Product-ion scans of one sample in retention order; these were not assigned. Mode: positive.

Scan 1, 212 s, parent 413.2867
```text
413.2904|999
288.1245|223
121.0286|140
70.0659|130
86.0969|125
81.0345|113
395.2958|102
72.0816|78
274.7790|73
109.1027|71
69.0707|66
84.0814|62
```

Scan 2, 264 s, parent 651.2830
```text
365.1158|999
180.1019|352
347.1049|265
359.1053|241
472.1902|123
651.2848|111
333.1262|104
329.0945|59
252.0317|59
377.1141|55
526.1954|50
293.0966|38
305.0930|23
388.1328|23
258.7757|22
```

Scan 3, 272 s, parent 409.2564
```text
409.2536|999
81.0701|120
95.0858|91
155.0860|78
71.9418|75
216.0985|72
345.6510|68
109.1011|67
297.0433|65
261.1869|65
234.1857|64
215.1750|64
119.0866|62
77.9753|52
```

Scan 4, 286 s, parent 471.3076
```text
471.3076|999
205.1588|145
435.2467|128
201.1647|88
147.1170|80
187.1479|77
226.8483|59
95.0861|58
82.9458|57
149.1333|54
```

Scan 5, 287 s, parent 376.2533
```text
376.2529|999
358.2787|181
316.2336|122
337.4105|82
330.2181|77
220.2237|67
83.0862|60
112.0624|59
```

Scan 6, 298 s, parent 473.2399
```text
80.9485|999
437.2637|159
473.2415|85
```

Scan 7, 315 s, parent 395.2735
```text
395.2759|999
155.0703|144
335.2550|106
109.1016|70
393.4776|66
131.0840|65
99.0446|63
223.7525|62
95.0496|60
148.0165|59
245.8020|56
75.9361|46
65.0750|45
```

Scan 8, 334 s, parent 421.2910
```text
421.2907|999
361.2691|116
165.0914|108
146.9821|60
365.4424|55
370.3349|48
164.9945|46
289.0725|41
173.1189|40
83.0862|38
92.0939|33
```

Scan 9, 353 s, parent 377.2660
```text
377.2666|999
89.0604|136
71.0862|129
57.0707|106
85.1018|90
133.0859|85
336.1855|84
103.0933|53
66.0359|53
226.8254|51
51.9335|47
55.9526|40
```

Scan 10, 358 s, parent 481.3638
```text
318.2480|999
317.2458|909
137.9625|433
53.0007|394
```

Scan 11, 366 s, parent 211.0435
```text
119.9573|999
152.0069|731
137.9677|324
168.0767|144
169.9842|97
169.0807|94
151.0113|84
62.9857|48
51.9770|46
```

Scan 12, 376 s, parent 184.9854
```text
120.9652|999
143.9808|371
117.9799|317
116.9726|202
114.9569|183
115.9643|149
132.9671|97
102.9550|84
161.9694|72
139.9882|53
61.9284|52
92.9476|45
133.9747|42
152.9545|38
142.1729|30
```

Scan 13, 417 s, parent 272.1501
```text
272.1506|999
230.1403|404
231.1240|142
148.9040|61
```

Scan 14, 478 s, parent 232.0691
```text
150.0663|999
83.0611|385
148.0867|280
232.0688|179
107.0606|108
```

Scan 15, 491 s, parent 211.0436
```text
152.0066|999
151.0114|194
170.0302|181
100.0913|55
171.8318|50
77.9801|48
116.8897|46
82.0266|45
77.1054|43
```

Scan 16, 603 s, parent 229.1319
```text
188.1064|999
187.0980|408
147.0665|334
188.0925|173
106.0404|158
147.0791|113
202.1094|107
189.1011|76
149.0820|75
161.0820|47
122.0715|45
134.0711|44
146.0705|40
212.0943|40
110.0715|40
175.9888|40
176.0093|36
81.0454|35
123.0790|35
120.0554|34
163.0980|30
65.0267|29
94.0170|27
136.0865|27
162.0906|25
```

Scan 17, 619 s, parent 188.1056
```text
188.1057|999
147.0790|736
65.0267|428
106.0529|313
165.0897|71
139.0502|64
162.0900|59
173.0823|59
93.0452|56
124.0632|38
146.0712|37
94.0529|31
105.0449|22
132.0558|20
```

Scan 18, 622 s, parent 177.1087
```text
177.1093|999
82.0531|558
136.0829|468
83.0564|347
95.0610|203
135.0797|181
96.0639|180
162.0861|117
134.0714|100
108.0687|71
121.0596|60
109.0719|55
83.0503|52
94.0531|48
120.0557|39
161.0821|28
97.0718|27
175.0981|27
136.0628|21
154.0936|20
149.0905|20
84.0642|18
81.0452|12
```

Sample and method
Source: Homo sapiens
Instrument: Q Exactive
Study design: Pilot study of an anti-inflammatory diet in patients with active rheumatoid arthritis. Plasma and fecal samples were collected from each patient at three time points (T1, T2, T3) during the diet. Food items and blanks were also run.
Sample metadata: treatment: anti-inflammatory diet; clinical group: rheumatoid arthritis; material: feces; extract: methanol-water (1:1); time: visit T2; method: C18 reverse phase, ESI positive, Q Exactive
Title: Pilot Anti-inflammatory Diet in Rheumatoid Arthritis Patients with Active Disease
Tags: rheumatoid arthritis, diet
